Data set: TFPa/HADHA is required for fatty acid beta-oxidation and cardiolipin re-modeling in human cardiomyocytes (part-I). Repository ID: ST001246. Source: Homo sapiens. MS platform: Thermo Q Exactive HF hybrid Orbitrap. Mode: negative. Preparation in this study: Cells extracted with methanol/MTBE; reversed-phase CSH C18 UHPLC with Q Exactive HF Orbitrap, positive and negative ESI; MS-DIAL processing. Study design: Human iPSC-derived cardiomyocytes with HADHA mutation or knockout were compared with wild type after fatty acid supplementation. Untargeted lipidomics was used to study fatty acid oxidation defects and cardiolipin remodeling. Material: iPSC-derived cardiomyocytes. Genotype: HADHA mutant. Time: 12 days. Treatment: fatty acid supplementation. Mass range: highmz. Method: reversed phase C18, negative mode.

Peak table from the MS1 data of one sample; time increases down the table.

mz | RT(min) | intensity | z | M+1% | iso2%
1281.3882 | 0.39 | 2.2e4 | 1 | 64 | -
1327.4759 | 0.40 | 3.4e4 | 1 | 58 | 25
1242.4622 | 0.40 | 3.3e4 | 1 | 48 | -
1320.4852 | 0.40 | 3.0e4 | - | - | -
1331.4648 | 0.40 | 2.5e4 | 1 | 52 | -
1380.5066 | 0.40 | 2.3e4 | 1 | 59 | -
1224.4912 | 0.40 | 2.1e4 | - | - | -
1357.0530 | 0.41 | 6.0e4 | - | - | -
1252.0705 | 0.41 | 3.6e4 | - | - | -
1223.0349 | 0.42 | 1.7e5 | 1 | 48 | -
1305.0386 | 0.42 | 1.4e5 | 1 | 58 | -
1289.0667 | 0.42 | 1.2e5 | 1 | 59 | -
1207.0637 | 0.42 | 1.1e5 | 1 | 45 | -
1387.0433 | 0.42 | 9.5e4 | 1 | 61 | -
1291.0205 | 0.42 | 7.2e4 | 1 | 51 | -
1469.0484 | 0.42 | 7.1e4 | 1 | 74 | -
1371.0709 | 0.42 | 6.6e4 | 1 | 72 | -
1275.0504 | 0.42 | 6.4e4 | - | - | -
1209.0166 | 0.42 | 6.3e4 | 1 | 50 | -
1373.0257 | 0.42 | 6.0e4 | 1 | 54 | -
1453.0743 | 0.42 | 4.7e4 | 1 | 84 | -
1455.0319 | 0.42 | 4.7e4 | 1 | 67 | -
1551.0549 | 0.42 | 4.5e4 | 1 | 92 | -
1439.0560 | 0.42 | 4.3e4 | - | - | -
1264.0428 | 0.42 | 4.3e4 | - | - | -
1250.0387 | 0.42 | 4.2e4 | - | - | -
1537.0352 | 0.42 | 4.2e4 | - | - | -
1238.0464 | 0.42 | 4.0e4 | - | - | -
1649.0266 | 0.42 | 4.0e4 | - | - | -
1320.0438 | 0.42 | 3.9e4 | - | - | -
1298.0411 | 0.42 | 3.9e4 | - | - | -
1633.0529 | 0.42 | 3.7e4 | - | - | -
1272.0300 | 0.42 | 3.7e4 | - | - | -
1619.0381 | 0.42 | 3.6e4 | - | - | -
1257.0444 | 0.42 | 3.5e4 | 2 | 88 | -
1216.0359 | 0.42 | 3.4e4 | - | - | -
1347.0247 | 0.42 | 3.4e4 | 1 | 104 | -
1332.0426 | 0.42 | 3.2e4 | - | - | -
1395.0381 | 0.42 | 2.9e4 | - | - | -
1717.0239 | 0.42 | 2.8e4 | 1 | 74 | -
1256.0530 | 0.42 | 2.7e4 | - | - | -
1346.5417 | 0.42 | 2.7e4 | - | - | -
1414.0469 | 0.42 | 2.7e4 | - | - | -
1540.0175 | 0.42 | 2.6e4 | - | - | -
1716.0450 | 0.42 | 2.6e4 | - | - | -
1341.0193 | 0.42 | 2.5e4 | - | - | -
1261.0315 | 0.42 | 2.4e4 | - | - | -
1216.5316 | 0.42 | 2.4e4 | - | - | -
1532.0419 | 0.42 | 2.2e4 | - | - | -
1618.0709 | 0.42 | 2.2e4 | - | - | -
1239.0082 | 0.42 | 1.0e5 | 1 | 41 | -
1321.0124 | 0.42 | 9.2e4 | 1 | 46 | -
1403.0152 | 0.42 | 6.1e4 | 1 | 62 | -
1265.0212 | 0.42 | 5.0e4 | 1 | 71 | -
1485.0230 | 0.42 | 4.9e4 | 1 | 88 | -
1567.0228 | 0.42 | 4.4e4 | 1 | 64 | -
1471.0106 | 0.42 | 4.0e4 | 1 | 55 | -
1363.0036 | 0.42 | 3.6e4 | - | - | -
1354.0356 | 0.42 | 3.5e4 | - | - | -
1553.0208 | 0.42 | 3.5e4 | 1 | 60 | -
1313.0293 | 0.42 | 3.4e4 | 1 | 73 | -
1429.0374 | 0.42 | 3.4e4 | - | - | -
1306.5250 | 0.42 | 3.3e4 | - | - | -
1430.0216 | 0.42 | 3.1e4 | - | - | -
1299.0227 | 0.42 | 3.0e4 | - | - | -
1635.0216 | 0.42 | 3.0e4 | - | - | -
1329.0114 | 0.42 | 2.8e4 | - | - | -
1445.0049 | 0.42 | 2.7e4 | - | - | -
1336.0206 | 0.42 | 2.7e4 | - | - | -
1444.0220 | 0.42 | 2.6e4 | - | - | -
1390.0035 | 0.42 | 2.6e4 | - | - | -
1381.0230 | 0.42 | 2.6e4 | - | - | -
1437.0274 | 0.42 | 2.5e4 | 1 | 110 | -
1560.0308 | 0.42 | 2.5e4 | - | - | -
1512.0317 | 0.42 | 2.3e4 | - | - | -
1676.0273 | 0.42 | 2.3e4 | - | - | -
1452.0219 | 0.42 | 2.3e4 | - | - | -
1356.0011 | 0.42 | 2.3e4 | - | - | -
1254.0200 | 0.42 | 2.2e4 | - | - | -
1799.0273 | 0.42 | 2.2e4 | - | - | -
1224.9934 | 0.42 | 4.7e4 | 1 | 60 | -
1336.9861 | 0.42 | 3.9e4 | - | - | -
1418.9949 | 0.42 | 3.1e4 | - | - | -
1666.0060 | 0.42 | 2.4e4 | - | - | -
1246.9992 | 0.42 | 2.2e4 | - | - | -
1254.9831 | 0.44 | 4.8e4 | 1 | 44 | -
1322.9726 | 0.44 | 3.2e4 | - | - | -
1404.9761 | 0.44 | 2.5e4 | - | - | -
1434.9634 | 0.44 | 2.2e4 | 1 | 81 | -
1240.9670 | 0.44 | 3.0e4 | - | - | -
1337.9829 | 0.44 | 2.6e4 | - | - | -
1270.9587 | 0.44 | 2.4e4 | - | - | -
1323.9712 | 0.44 | 2.2e4 | - | - | -
1405.9745 | 0.44 | 2.1e4 | - | - | -
1285.5717 | 0.66 | 6.8e4 | 1 | 82 | 40
1263.5887 | 0.66 | 3.7e4 | 1 | 86 | 38
1249.5951 | 0.66 | 5.4e4 | 1 | 75 | 34
1241.6085 | 0.66 | 3.3e4 | 1 | 74 | 36
1294.5200 | 0.66 | 3.2e4 | 1 | 91 | 49
1279.5573 | 0.66 | 3.1e4 | 1 | 88 | 36
1361.5596 | 0.67 | 2.6e4 | 1 | 77 | 44
1301.5405 | 0.67 | 2.4e4 | 1 | 76 | 38
1416.8342 | 1.20 | 2.3e4 | 1 | 69 | 27
1438.8162 | 1.20 | 2.7e4 | 1 | 69 | 31
1335.5904 | 2.44 | 2.7e4 | - | - | -
1334.5883 | 2.45 | 4.4e4 | - | - | -
1278.0136 | 3.11 | 6.3e4 | 1 | 81 | 37
1202.0287 | 3.11 | 4.9e4 | 1 | 71 | 33
1284.0311 | 3.11 | 4.9e4 | 1 | 75 | 32
1360.0174 | 3.11 | 3.9e4 | 1 | 86 | 48
1249.7075 | 3.23 | 2.4e4 | 1 | 64 | 25
1205.6828 | 3.38 | 4.7e4 | 1 | 64 | 25
1442.8057 | 3.40 | 3.2e4 | 1 | 75 | 36
1464.7876 | 3.40 | 2.5e4 | 1 | 76 | 44
1231.6971 | 3.46 | 5.0e4 | 1 | 61 | 25
1660.0061 | 3.54 | 4.0e4 | - | - | -
1636.0139 | 3.55 | 6.7e4 | 1 | 107 | -
1657.9974 | 3.55 | 6.5e4 | 1 | 108 | -
1583.9794 | 3.57 | 2.2e4 | 1 | 92 | -
1537.9997 | 3.58 | 4.5e4 | 1 | 89 | 48
1560.9854 | 3.58 | 3.8e4 | - | - | -
1662.0274 | 3.58 | 2.5e4 | - | - | -
1559.9831 | 3.58 | 4.2e4 | - | - | -
1661.0174 | 3.58 | 3.5e4 | - | - | -
1638.0262 | 3.59 | 5.0e4 | 1 | 86 | 45
1692.0002 | 3.59 | 4.2e4 | 1 | 100 | 62
1667.9538 | 3.59 | 4.0e4 | 1 | 94 | 80
1631.9772 | 3.59 | 2.9e4 | 1 | 87 | -
1633.9938 | 3.59 | 8.7e4 | 1 | 95 | -
1694.9746 | 3.59 | 3.2e4 | 1 | 87 | 46
1476.9933 | 3.59 | 5.5e4 | 1 | 87 | 41
1715.9992 | 3.59 | 2.5e4 | 1 | 75 | 67
1251.7221 | 3.60 | 6.7e4 | 1 | 65 | 27
1615.0300 | 3.62 | 4.2e4 | 1 | 56 | 22
1430.9130 | 3.62 | 2.6e4 | 1 | 95 | 81
1592.0354 | 3.62 | 2.5e4 | 1 | 38 | -
1670.9734 | 3.63 | 2.2e4 | - | - | -
1668.9983 | 3.63 | 2.3e4 | - | - | -
1540.0139 | 3.63 | 1.9e5 | 1 | 91 | 47
1561.9955 | 3.63 | 1.4e5 | 1 | 96 | -
1619.9513 | 3.63 | 2.6e4 | 1 | 83 | 89
1585.9949 | 3.64 | 1.3e5 | 1 | 91 | -
1643.9796 | 3.64 | 2.9e4 | 1 | 85 | 72
1667.9962 | 3.64 | 2.6e4 | - | - | -
1671.9849 | 3.64 | 2.5e4 | 1 | 80 | 52
1626.0161 | 3.64 | 2.4e4 | 1 | 99 | 60
1647.9891 | 3.64 | 3.5e4 | 1 | 71 | -
1963.2114 | 3.66 | 2.4e4 | 1 | 68 | 35
1233.6455 | 3.67 | 2.6e4 | 1 | 62 | -
1269.6322 | 3.67 | 2.5e4 | - | - | -
1984.1904 | 3.67 | 2.3e4 | 1 | 111 | 104
1285.6141 | 3.67 | 2.5e4 | 1 | 61 | -
1226.1627 | 3.67 | 2.3e4 | - | - | -
1252.6785 | 3.68 | 1.3e5 | 1 | 74 | 30
1211.6655 | 3.68 | 1.1e5 | 1 | 66 | 29
1247.6470 | 3.68 | 5.5e4 | 1 | 76 | -
1353.6940 | 3.68 | 5.2e4 | 1 | 67 | 37
1310.6452 | 3.68 | 5.0e4 | 1 | 54 | 35
1205.6546 | 3.68 | 4.6e4 | 1 | 71 | -
1208.1754 | 3.68 | 4.4e4 | 2 | 91 | -
1763.0498 | 3.68 | 4.3e4 | 2 | 169 | -
1293.6680 | 3.68 | 4.1e4 | 1 | 71 | 41
1239.1751 | 3.68 | 3.2e4 | 2 | 115 | -
1960.1956 | 3.68 | 3.1e4 | 1 | 104 | -
1274.6664 | 3.68 | 2.8e4 | 1 | 67 | -
1413.7183 | 3.68 | 2.7e4 | 1 | 85 | 26
1250.1627 | 3.68 | 2.7e4 | 1 | 70 | 38
1245.6019 | 3.68 | 2.3e4 | 1 | 51 | -
1258.6730 | 3.68 | 2.2e4 | 1 | 48 | 69
1271.6890 | 3.68 | 1.8e5 | 1 | 66 | 31
1331.7117 | 3.68 | 1.8e5 | 1 | 72 | 26
1265.6757 | 3.68 | 7.6e4 | 1 | 74 | 29
1307.6680 | 3.68 | 7.0e4 | 1 | 68 | 65
1287.6578 | 3.68 | 5.1e4 | 1 | 76 | 37
1347.6799 | 3.68 | 3.9e4 | 1 | 65 | 43
1223.6208 | 3.68 | 3.1e4 | 1 | 64 | -
1283.6185 | 3.68 | 2.9e4 | 1 | 52 | -
1774.5412 | 3.68 | 2.8e4 | 2 | 128 | -
1329.6474 | 3.68 | 2.6e4 | - | - | -
1219.6857 | 3.68 | 2.3e4 | 2 | 126 | -
1938.2116 | 3.68 | 2.3e4 | 1 | 125 | 63
1235.6921 | 3.68 | 1.9e5 | 1 | 65 | 28
1317.6960 | 3.68 | 7.7e4 | 1 | 68 | -
1614.0306 | 3.68 | 2.9e4 | - | - | -
1227.1617 | 3.68 | 2.8e4 | 1 | 69 | 44
1334.6823 | 3.68 | 2.2e4 | 1 | 74 | 53
1257.6680 | 3.68 | 3.1e4 | - | - | -
1600.9521 | 3.68 | 2.2e4 | 2 | 125 | -
1934.1819 | 3.69 | 2.4e4 | 1 | 110 | 73
1588.0140 | 3.70 | 3.7e4 | 1 | 83 | -
1565.0219 | 3.70 | 2.4e4 | - | - | -
1610.0003 | 3.70 | 2.4e4 | 1 | 92 | -
1213.7462 | 3.72 | 4.9e4 | 1 | 65 | 28
1355.7903 | 3.73 | 6.6e4 | - | - | -
1638.0306 | 3.74 | 3.8e4 | 1 | 104 | -
1662.0283 | 3.74 | 3.3e4 | 1 | 110 | -
1354.7871 | 3.74 | 9.3e4 | - | - | -
1356.7941 | 3.74 | 3.0e4 | - | - | -
1472.3454 | 3.75 | 8.3e4 | 2 | 188 | -
1277.6683 | 3.75 | 5.2e4 | - | - | -
1332.6856 | 3.75 | 4.0e4 | - | - | -
1643.9284 | 3.75 | 2.4e4 | 1 | 137 | -
1353.6665 | 3.75 | 2.3e4 | - | - | -
1631.4204 | 3.75 | 2.3e4 | 2 | 131 | -
1267.6221 | 3.75 | 2.3e4 | - | - | -
1231.6479 | 3.75 | 1.2e5 | 1 | 74 | -
1970.2129 | 3.75 | 7.3e4 | 1 | 117 | -
1272.6634 | 3.75 | 5.1e4 | - | - | -
1590.4420 | 3.75 | 4.5e4 | 2 | 103 | -
1633.4306 | 3.75 | 4.1e4 | 2 | 103 | -
1246.1947 | 3.75 | 3.9e4 | 2 | 89 | -
1258.6935 | 3.75 | 3.7e4 | - | - | -
1625.9331 | 3.75 | 3.5e4 | 1 | 122 | -
1843.0030 | 3.75 | 3.5e4 | - | - | -
1627.4463 | 3.75 | 3.4e4 | - | - | -
1645.4288 | 3.75 | 3.4e4 | - | - | -
1323.6758 | 3.75 | 3.3e4 | 1 | 59 | -
1596.9476 | 3.75 | 3.2e4 | - | - | -
1619.9235 | 3.75 | 3.1e4 | - | - | -
1288.6882 | 3.75 | 3.0e4 | - | - | -
1983.2215 | 3.75 | 2.8e4 | - | - | -
1612.4363 | 3.75 | 2.8e4 | 1 | 147 | -
1617.4478 | 3.75 | 2.6e4 | - | - | -
1279.6722 | 3.75 | 2.4e4 | - | - | -
1828.9955 | 3.75 | 2.3e4 | 1 | 125 | -
1948.2335 | 3.76 | 1.3e5 | 1 | 120 | 70
1793.5384 | 3.76 | 1.2e5 | 1 | 43 | -
1996.2241 | 3.76 | 1.1e5 | 1 | 56 | -
1317.7273 | 3.76 | 9.7e4 | - | - | -
1792.0313 | 3.76 | 9.6e4 | - | - | -
1223.1765 | 3.76 | 9.4e4 | 2 | 98 | -
1585.4582 | 3.76 | 9.2e4 | - | - | -
1207.6213 | 3.76 | 9.2e4 | 1 | 68 | -
1583.9494 | 3.76 | 8.3e4 | 1 | 146 | 86
1212.1805 | 3.76 | 8.2e4 | 1 | 60 | -
1234.2154 | 3.76 | 7.8e4 | - | - | -
1560.9595 | 3.76 | 7.6e4 | 2 | 160 | -
1821.5131 | 3.76 | 7.3e4 | - | - | -
1604.4534 | 3.76 | 7.1e4 | - | - | -
1800.0199 | 3.76 | 6.8e4 | 2 | 125 | -
1211.1653 | 3.76 | 6.5e4 | - | - | -
1303.7053 | 3.76 | 6.1e4 | - | - | -
1601.9306 | 3.76 | 6.0e4 | 1 | 149 | -
1822.0130 | 3.76 | 5.7e4 | 1 | 88 | 69
1778.0177 | 3.76 | 5.6e4 | 1 | 150 | -
1253.6356 | 3.76 | 5.6e4 | - | - | -
1767.0204 | 3.76 | 5.1e4 | 2 | 108 | -
1571.9411 | 3.76 | 4.9e4 | 2 | 97 | -
1834.5216 | 3.76 | 4.4e4 | - | - | -
1823.5194 | 3.76 | 4.3e4 | - | - | -
1834.0180 | 3.76 | 4.3e4 | 1 | 105 | -
1621.9289 | 3.76 | 4.2e4 | 1 | 74 | 87
1596.4454 | 3.76 | 4.1e4 | - | - | -
1765.5255 | 3.76 | 4.1e4 | - | - | -
1613.9223 | 3.76 | 4.0e4 | 2 | 122 | -
1813.0194 | 3.76 | 3.7e4 | 1 | 84 | -
1819.0046 | 3.76 | 3.7e4 | 1 | 96 | -
1962.1528 | 3.76 | 3.7e4 | - | - | -
1580.9442 | 3.76 | 3.5e4 | 2 | 132 | -
1832.0072 | 3.76 | 3.4e4 | 2 | 119 | -
1813.5300 | 3.76 | 3.3e4 | 1 | 113 | -
1221.1563 | 3.76 | 3.2e4 | - | - | -
1985.2348 | 3.76 | 3.0e4 | - | - | -
1623.4353 | 3.76 | 2.7e4 | 2 | 136 | -
1656.9350 | 3.76 | 2.5e4 | - | - | -
1844.5167 | 3.76 | 2.4e4 | - | - | -
1805.5225 | 3.76 | 2.3e4 | - | - | -
1516.8385 | 3.76 | 1.7e5 | 1 | 82 | 41
1572.9580 | 3.76 | 1.7e5 | 2 | 157 | -
1927.8422 | 3.76 | 1.2e5 | 3 | 196 | -
1203.7005 | 3.76 | 1.1e5 | 1 | 104 | 74
1747.0388 | 3.76 | 1.0e5 | 2 | 224 | -
1251.6317 | 3.76 | 7.5e4 | - | - | -
1943.1628 | 3.76 | 7.3e4 | - | - | -
1690.0607 | 3.76 | 7.0e4 | 1 | 91 | 60
1789.0255 | 3.76 | 7.0e4 | 2 | 119 | -
1216.1841 | 3.76 | 6.3e4 | 1 | 43 | -
1678.0458 | 3.76 | 6.2e4 | 1 | 86 | -
1615.0446 | 3.76 | 6.2e4 | - | - | -
1433.9247 | 3.76 | 6.1e4 | - | - | -
1934.8382 | 3.76 | 5.3e4 | 3 | 293 | -
1778.5204 | 3.76 | 5.2e4 | 2 | 163 | -
1702.0462 | 3.76 | 5.0e4 | 1 | 84 | -
1226.7092 | 3.76 | 4.9e4 | 2 | 124 | -
1964.1626 | 3.76 | 4.8e4 | - | - | -
1776.0151 | 3.76 | 3.8e4 | 2 | 145 | -
1802.5287 | 3.76 | 3.5e4 | 2 | 163 | -
1808.5077 | 3.76 | 3.4e4 | 2 | 147 | -
1808.0083 | 3.76 | 3.2e4 | 1 | 158 | -
1736.5599 | 3.76 | 3.2e4 | - | - | -
1263.6888 | 3.76 | 3.1e4 | - | - | -
1599.9314 | 3.76 | 3.1e4 | - | - | -
1756.5236 | 3.76 | 3.0e4 | 2 | 131 | -
1737.0643 | 3.76 | 2.9e4 | - | - | -
1954.1505 | 3.76 | 2.9e4 | 3 | 180 | -
1549.9636 | 3.76 | 2.9e4 | 2 | 95 | -
1226.1755 | 3.76 | 2.8e4 | - | - | -
1830.5000 | 3.76 | 2.7e4 | - | - | -
1248.6901 | 3.76 | 2.5e4 | - | - | -
1839.9947 | 3.76 | 2.4e4 | - | - | -
1804.0266 | 3.77 | 7.7e4 | 1 | 40 | 33
1563.5939 | 3.77 | 6.2e4 | - | - | -
1929.8451 | 3.77 | 6.1e4 | - | - | -
1911.1266 | 3.77 | 5.2e4 | - | - | -
1943.8308 | 3.77 | 4.8e4 | - | - | -
1551.6022 | 3.77 | 4.6e4 | - | - | -
1911.6258 | 3.77 | 4.3e4 | - | - | -
1551.9291 | 3.77 | 3.5e4 | - | - | -
1231.1685 | 3.77 | 3.2e4 | - | - | -
1942.1599 | 3.77 | 3.1e4 | - | - | -
1920.1834 | 3.77 | 3.0e4 | 3 | 283 | -
1208.1868 | 3.77 | 3.0e4 | - | - | -
1786.9983 | 3.77 | 2.7e4 | 2 | 152 | -
1540.0124 | 3.78 | 1.6e5 | 1 | 94 | -
1564.0195 | 3.78 | 1.4e5 | 1 | 96 | -
1205.1924 | 3.78 | 9.8e4 | 2 | 80 | -
1922.2240 | 3.78 | 9.1e4 | 1 | 67 | 44
1584.4537 | 3.78 | 8.7e4 | - | - | -
1803.5274 | 3.78 | 7.2e4 | 1 | 86 | -
1334.2708 | 3.78 | 6.5e4 | 2 | 155 | -
1799.5174 | 3.78 | 5.1e4 | - | - | -
1944.1908 | 3.78 | 4.6e4 | - | - | -
1766.5257 | 3.78 | 4.4e4 | 1 | 124 | -
1788.0147 | 3.78 | 4.3e4 | 2 | 112 | -
1612.9245 | 3.78 | 4.3e4 | - | - | -
1766.0247 | 3.78 | 4.2e4 | - | - | -
1802.0221 | 3.78 | 3.8e4 | - | - | -
1222.1819 | 3.78 | 3.8e4 | - | - | -
1772.5300 | 3.78 | 3.6e4 | 2 | 107 | -
1563.4712 | 3.78 | 3.6e4 | - | - | -
1238.1940 | 3.78 | 3.4e4 | - | - | -
1558.9351 | 3.78 | 3.0e4 | 1 | 97 | -
1254.6479 | 3.78 | 2.6e4 | - | - | -
1571.2543 | 3.78 | 2.5e4 | - | - | -
1640.9286 | 3.78 | 2.4e4 | - | - | -
1576.9213 | 3.78 | 2.3e4 | - | - | -
1302.7006 | 3.78 | 1.5e5 | - | - | -
1793.0363 | 3.78 | 1.4e5 | 1 | 50 | -
1204.2050 | 3.78 | 1.2e5 | - | - | -
1994.2129 | 3.78 | 1.1e5 | 1 | 140 | -
1811.5211 | 3.78 | 9.3e4 | 1 | 53 | -
1257.6983 | 3.78 | 9.2e4 | - | - | -
1241.6733 | 3.78 | 9.1e4 | 1 | 68 | -
1215.1918 | 3.78 | 8.5e4 | 2 | 100 | -
1602.4414 | 3.78 | 8.4e4 | 1 | 104 | -
1791.5265 | 3.78 | 7.6e4 | 1 | 171 | -
1943.4983 | 3.78 | 7.3e4 | - | - | -
1812.0182 | 3.78 | 7.3e4 | - | - | -
1432.9215 | 3.78 | 6.6e4 | - | - | -
1822.5157 | 3.78 | 6.0e4 | - | - | -
1797.5079 | 3.78 | 5.1e4 | 2 | 122 | -
1216.6847 | 3.78 | 5.0e4 | - | - | -
1233.1792 | 3.78 | 4.9e4 | - | - | -
1383.7024 | 3.78 | 4.5e4 | - | - | -
1202.6671 | 3.78 | 4.3e4 | 2 | 104 | -
1309.7022 | 3.78 | 4.2e4 | 1 | 75 | -
1824.5286 | 3.78 | 4.2e4 | 1 | 92 | -
1605.4580 | 3.78 | 4.1e4 | - | - | -
1833.0090 | 3.78 | 4.0e4 | 2 | 124 | -
1624.9316 | 3.78 | 3.9e4 | 2 | 109 | -
1922.6347 | 3.78 | 3.8e4 | - | - | -
1610.9152 | 3.78 | 3.7e4 | - | - | -
1247.6878 | 3.78 | 3.7e4 | - | - | -
1547.9523 | 3.78 | 3.7e4 | 2 | 138 | -
1984.2299 | 3.78 | 3.6e4 | - | - | -
1598.9260 | 3.78 | 3.6e4 | - | - | -
1318.6819 | 3.78 | 3.6e4 | - | - | -
1206.6976 | 3.78 | 3.6e4 | - | - | -
1225.6390 | 3.78 | 3.4e4 | - | - | -
1821.0098 | 3.78 | 3.3e4 | - | - | -
1620.9221 | 3.78 | 3.3e4 | - | - | -
1818.5050 | 3.78 | 3.3e4 | 1 | 127 | 79
1600.9342 | 3.78 | 3.3e4 | - | - | -
1245.2045 | 3.78 | 3.2e4 | 2 | 111 | -
1807.0111 | 3.78 | 3.2e4 | - | - | -
1831.5127 | 3.78 | 3.1e4 | - | - | -
1825.0276 | 3.78 | 3.1e4 | 2 | 126 | -
1897.2071 | 3.78 | 3.0e4 | - | - | -
1840.4930 | 3.78 | 2.9e4 | - | - | -
1844.0039 | 3.78 | 2.9e4 | - | - | -
1756.0284 | 3.78 | 2.8e4 | - | - | -
1575.9748 | 3.78 | 2.7e4 | - | - | -
1607.9299 | 3.78 | 2.6e4 | 1 | 88 | 110
1843.5099 | 3.78 | 2.6e4 | - | - | -
1535.9480 | 3.78 | 2.6e4 | 1 | 99 | -
1815.5196 | 3.78 | 2.6e4 | - | - | -
1841.9984 | 3.78 | 2.3e4 | 2 | 137 | -
1579.4541 | 3.78 | 2.3e4 | 2 | 172 | -
1995.7097 | 3.78 | 2.1e4 | - | - | -
1626.4456 | 3.79 | 4.4e4 | - | - | -
1287.6848 | 3.79 | 4.4e4 | - | - | -
1632.9270 | 3.79 | 3.7e4 | - | - | -
1594.9388 | 3.79 | 3.3e4 | 2 | 142 | -
1225.1729 | 3.79 | 2.7e4 | - | - | -
1214.1661 | 3.79 | 2.7e4 | - | - | -
1257.1759 | 3.79 | 2.7e4 | - | - | -
1586.4694 | 3.79 | 6.9e4 | 1 | 71 | -
1331.6820 | 3.79 | 6.3e4 | - | - | -
1615.9423 | 3.79 | 5.2e4 | 2 | 113 | -
1945.2031 | 3.79 | 4.6e4 | 1 | 69 | 46
